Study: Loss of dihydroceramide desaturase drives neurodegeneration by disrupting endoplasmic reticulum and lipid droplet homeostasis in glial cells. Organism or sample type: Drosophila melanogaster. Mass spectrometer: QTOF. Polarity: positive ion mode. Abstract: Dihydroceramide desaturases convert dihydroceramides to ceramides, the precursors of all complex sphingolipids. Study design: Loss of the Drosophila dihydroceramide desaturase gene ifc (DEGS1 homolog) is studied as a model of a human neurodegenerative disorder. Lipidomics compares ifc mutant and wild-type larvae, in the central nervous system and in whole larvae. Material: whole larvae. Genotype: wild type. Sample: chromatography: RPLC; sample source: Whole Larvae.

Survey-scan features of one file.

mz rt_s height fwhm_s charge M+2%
282.279 930 3.2e3 35 - -
1518.048 930 2.7e3 5 1 -
1461.480 930 1.7e3 4 2 -
748.561 930 1.7e3 5 - -
1484.512 930 1.4e3 5 2 -
861.548 930 2.7e3 6 - -
398.352 930 2.2e3 5 - -
803.614 930 2.1e3 8 - -
772.560 930 2.0e3 6 1 35
728.522 930 2.0e3 10 1 -
1493.956 930 1.5e3 5 1 -
733.481 930 1.4e3 5 2 -
706.537 931 9.2e3 16 - -
878.575 931 3.5e3 5 1 16
339.346 931 2.9e3 43 - -
794.576 931 2.6e3 6 1 -
912.451 931 2.4e3 9 1 -
774.445 931 2.0e3 8 - -
696.540 931 4.5e3 4 1 15
799.533 931 4.3e3 5 1 -
804.466 931 1.5e3 6 - -
820.442 931 1.4e3 7 1 -
552.463 932 7.6e3 6 - -
826.458 932 2.6e3 10 1 -
573.392 932 1.6e3 5 - -
557.418 932 5.9e3 5 1 -
934.433 932 1.5e3 8 - -
399.360 932 1.4e3 6 - -
230.248 933 1.3e3 34 - -
426.367 933 1.3e3 33 - -
625.589 934 1.9e3 34 - -
641.503 934 1.5e3 7 - -
296.259 934 2.8e3 22 1 -
623.444 934 2.0e3 5 - -
511.427 934 1.7e3 7 - -
537.368 934 1.5e3 9 - -
392.331 935 9.8e3 6 1 -
636.592 935 3.6e3 24 1 18
553.462 935 3.5e3 9 1 16
280.263 935 2.1e3 23 - -
